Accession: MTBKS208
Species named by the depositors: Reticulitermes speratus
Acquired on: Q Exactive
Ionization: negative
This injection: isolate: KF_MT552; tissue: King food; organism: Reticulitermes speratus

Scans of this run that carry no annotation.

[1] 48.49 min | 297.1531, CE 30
73.948	426
94.993	1196
144.990	1571
183.011	930
228.898	526
297.153	10000

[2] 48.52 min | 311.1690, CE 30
55.051	161
62.935	152
64.894	161
77.069	154
88.935	160
183.011	864
248.169	182
311.169	10000

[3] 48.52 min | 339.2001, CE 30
166.858	226
172.796	293
183.011	699
339.200	10000

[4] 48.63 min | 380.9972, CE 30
86.923	5264
180.989	10000
297.154	6777

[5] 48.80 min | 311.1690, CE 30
60.917	185
101.122	197
174.045	182
183.011	867
311.169	10000

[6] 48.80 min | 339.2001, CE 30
50.379	244
54.612	201
72.787	254
91.576	867
106.428	231
108.000	285
138.661	250
139.745	257
183.011	706
339.200	10000

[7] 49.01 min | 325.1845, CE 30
63.971	158
124.833	209
183.011	647
248.280	179
279.856	373
325.184	10000

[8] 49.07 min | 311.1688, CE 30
183.011	630
227.086	181
234.075	167
277.256	164
306.192	159
311.169	10000

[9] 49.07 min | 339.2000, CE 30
52.938	177
71.069	280
183.011	513
204.787	278
321.725	265
339.200	10000

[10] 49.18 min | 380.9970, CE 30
55.002	6201
72.954	5112
85.006	5190
130.991	10000
159.026	5923
180.987	6958

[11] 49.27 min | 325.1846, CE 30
94.022	172
118.885	177
183.010	954
279.857	451
325.184	10000

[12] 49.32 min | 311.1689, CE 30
76.903	144
167.112	180
183.011	820
193.927	159
235.927	149
268.136	152
282.051	186
289.860	159
311.169	10000

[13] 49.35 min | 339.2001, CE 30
132.903	229
183.011	830
241.863	245
339.200	10000

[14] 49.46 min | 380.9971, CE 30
84.959	6943
107.991	7207
123.941	7275
134.025	7485
180.989	10000
216.958	7788
247.099	9111
343.259	8013

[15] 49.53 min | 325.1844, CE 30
54.649	146
61.747	168
70.282	166
91.576	364
119.583	177
134.499	182
152.392	173
183.011	673
185.343	201
244.461	188
310.805	220
325.184	10000

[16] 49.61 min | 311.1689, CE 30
50.663	119
52.408	126
61.516	145
64.374	151
73.548	135
74.138	138
91.574	337
91.578	190
136.996	155
147.528	181
183.011	882
311.169	10000

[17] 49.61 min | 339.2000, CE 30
54.586	179
57.377	190
66.444	191
91.572	269
91.577	442
109.555	191
110.539	190
131.350	242
134.235	197
183.011	784
339.200	10000

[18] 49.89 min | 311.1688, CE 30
53.050	122
105.097	136
183.011	905
208.794	168
311.169	10000

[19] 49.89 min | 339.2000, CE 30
54.078	237
58.956	224
77.905	300
88.931	249
108.911	256
183.011	851
339.200	10000

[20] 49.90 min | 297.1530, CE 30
94.993	1157
104.985	566
144.990	1027
149.071	437
183.012	764
183.138	1036
297.153	10000

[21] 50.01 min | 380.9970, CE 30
50.992	6582
134.824	7554
180.988	10000
277.126	8467
292.030	9644

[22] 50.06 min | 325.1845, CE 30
87.914	172
142.189	228
183.011	739
231.218	178
231.943	194
242.139	232
325.184	10000

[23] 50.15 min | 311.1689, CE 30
51.829	143
59.134	148
62.597	163
91.575	490
181.320	179
183.011	742
225.573	181
311.169	10000

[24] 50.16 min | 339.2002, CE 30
86.115	187
120.109	189
183.011	654
339.200	10000

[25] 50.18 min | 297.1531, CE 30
94.994	714
144.990	1122
183.011	1176
297.153	10000

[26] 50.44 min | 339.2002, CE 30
56.080	218
78.005	229
159.834	225
183.011	1047
206.214	226
253.910	264
339.200	10000

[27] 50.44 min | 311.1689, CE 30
88.077	131
96.959	170
183.011	848
203.258	164
216.011	139
311.169	10000

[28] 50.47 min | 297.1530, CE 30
57.955	343
94.993	884
144.991	1401
183.011	1418
255.752	431
281.796	469
286.809	529
297.153	10000

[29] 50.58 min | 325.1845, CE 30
91.575	396
103.910	174
139.479	196
155.411	193
183.012	535
310.566	186
325.184	10000

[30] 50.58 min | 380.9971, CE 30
59.015	4790
70.941	6260
99.937	6152
130.991	7256
230.986	10000
342.009	6953
